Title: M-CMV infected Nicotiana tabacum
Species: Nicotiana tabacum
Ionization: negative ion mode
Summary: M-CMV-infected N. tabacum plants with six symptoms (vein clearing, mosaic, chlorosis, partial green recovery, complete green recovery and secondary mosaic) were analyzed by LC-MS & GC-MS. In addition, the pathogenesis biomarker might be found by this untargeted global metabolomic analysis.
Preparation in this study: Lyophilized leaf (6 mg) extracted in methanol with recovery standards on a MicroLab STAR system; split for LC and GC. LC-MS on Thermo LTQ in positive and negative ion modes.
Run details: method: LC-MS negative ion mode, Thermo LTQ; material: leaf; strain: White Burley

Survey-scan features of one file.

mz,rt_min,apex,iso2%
341.1,1.42,6.7e3,-
360.2,1.42,8.9e2,-
323.2,1.42,3.5e3,-
236.6,1.42,1.5e3,-
359.2,1.42,1.3e3,-
607.3,1.42,7.8e2,-
437.2,1.43,3.1e3,23
200.2,1.43,1.1e3,-
259.1,1.43,8.8e2,-
258.0,1.43,8.2e2,-
240.1,1.43,7.1e2,-
156.1,1.44,1.7e3,-
234.9,1.44,1.6e3,-
474.4,1.44,1.5e3,-
302.2,1.44,1.3e3,-
293.1,1.45,5.7e3,-
382.2,1.45,3.6e3,23
210.0,1.45,2.3e3,-
280.2,1.45,1.6e3,-
421.2,1.45,3.7e3,-
459.9,1.45,1.8e3,-
140.0,1.45,1.6e3,-
665.1,1.45,1.1e3,-
271.2,1.45,1.1e3,-
497.2,1.45,9.5e2,-
376.4,1.45,7.3e2,-
285.2,1.46,2.5e3,-
386.0,1.46,2.3e3,-
387.1,1.46,1.2e3,-
207.0,1.47,3.1e3,-
343.1,1.47,3.1e3,-
277.1,1.47,1.0e3,-
118.3,1.48,2.2e3,-
176.1,1.48,1.6e3,-
433.2,1.48,1.3e3,-
301.1,1.49,2.1e3,-
250.2,1.49,1.8e3,-
352.9,1.50,2.0e3,-
305.1,1.50,1.9e3,-
465.3,1.50,9.4e2,-
